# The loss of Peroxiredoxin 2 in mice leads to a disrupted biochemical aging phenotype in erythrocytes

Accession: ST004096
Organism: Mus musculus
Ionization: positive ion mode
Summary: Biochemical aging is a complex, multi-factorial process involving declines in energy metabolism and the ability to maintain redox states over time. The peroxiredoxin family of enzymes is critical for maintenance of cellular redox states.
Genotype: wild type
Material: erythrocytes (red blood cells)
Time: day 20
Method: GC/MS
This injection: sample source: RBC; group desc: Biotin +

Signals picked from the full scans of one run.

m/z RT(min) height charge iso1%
205.7 17.69 2.3e5 - -
132.4 17.70 6.2e4 - -
131.1 17.70 8.7e4 - -
251.2 17.71 1.0e5 - -
339.2 17.71 6.8e4 - -
194.2 17.71 1.2e5 - -
57.2 17.71 7.3e4 - -
197.2 17.71 6.1e4 - -
96.1 17.71 2.5e5 - -
268.3 17.71 9.6e4 - -
239.0 17.71 8.3e4 - -
416.5 17.71 6.2e4 - -
105.0 17.72 6.1e4 - -
150.2 17.72 6.0e4 - -
355.0 17.72 1.3e5 - -
197.0 17.73 6.4e4 - -
400.2 17.73 5.9e4 - -
117.0 17.73 8.5e4 - -
178.2 17.73 6.6e4 - -
203.0 17.73 6.5e4 - -
329.1 17.73 6.2e4 - -
88.9 17.73 6.8e4 - -
66.2 17.74 6.0e4 - -
74.9 17.74 1.3e5 - -
251.2 17.74 1.0e5 1 28
415.0 17.74 8.6e4 - -
204.6 17.75 1.1e5 - -
55.1 17.75 1.0e5 - -
250.8 17.75 9.7e4 - -
399.0 17.75 7.9e4 - -
163.3 17.75 6.0e4 - -
344.1 17.75 6.7e4 - -
415.2 17.76 1.1e5 - -
119.1 17.76 9.2e4 - -
220.5 17.76 7.9e4 - -
401.1 17.76 7.8e4 - -
326.1 17.76 1.1e5 - -
117.3 17.76 6.6e4 - -
340.6 17.76 2.3e5 - -
165.1 17.76 7.1e4 - -
249.1 17.77 1.2e5 - -
203.1 17.77 6.9e4 - -
355.2 17.77 1.9e5 - -
162.9 17.77 8.1e4 - -
328.8 17.77 6.3e4 - -
96.9 17.78 8.6e4 - -
503.0 17.78 6.5e4 1 41
69.0 17.78 6.1e4 - -
279.4 17.78 8.8e4 - -
78.1 17.78 6.1e4 - -
204.1 17.79 7.8e4 - -
313.3 17.79 6.4e4 - -
190.6 17.79 1.7e5 - -
115.2 17.79 7.7e4 - -
252.3 17.79 6.7e4 - -
87.1 17.80 7.1e4 - -
328.1 17.80 9.1e4 - -
114.9 17.81 6.2e4 - -
146.6 17.81 1.6e5 - -
284.1 17.81 9.4e4 - -
71.8 17.81 6.6e4 - -
133.9 17.81 7.6e4 - -
96.3 17.82 1.4e5 - -
146.1 17.82 1.1e5 - -
179.2 17.82 8.3e4 - -
399.3 17.82 6.4e4 - -
427.2 17.82 6.1e4 - -
311.2 17.82 6.1e4 - -
238.9 17.82 6.0e4 - -
354.9 17.83 1.5e5 - -
132.3 17.83 9.6e4 - -
189.1 17.83 7.1e4 - -
340.4 17.83 1.6e5 - -
219.0 17.83 8.3e4 - -
223.0 17.83 7.7e4 - -
190.1 17.83 5.9e4 - -
176.6 17.84 9.2e4 - -
55.1 17.84 8.6e4 - -
77.1 17.84 6.4e4 - -
253.1 17.85 1.0e5 - -
339.1 17.85 8.3e4 - -
194.2 17.85 8.3e4 - -
78.1 17.85 7.3e4 - -
328.1 17.85 6.9e4 - -
357.1 17.86 6.0e4 - -
340.1 17.86 9.4e4 - -
148.1 17.87 1.2e5 - -
268.2 17.87 7.8e4 - -
89.2 17.87 6.3e4 - -
66.1 17.87 6.2e4 - -
220.5 17.87 9.9e4 - -
401.0 17.87 7.7e4 - -
71.3 17.87 7.7e4 - -
255.1 17.87 6.0e4 - -
179.1 17.88 7.4e4 - -
428.4 17.88 6.9e4 - -
88.8 17.88 6.4e4 - -
280.3 17.88 1.1e5 - -
278.9 17.88 7.1e4 - -
190.5 17.90 1.1e5 - -
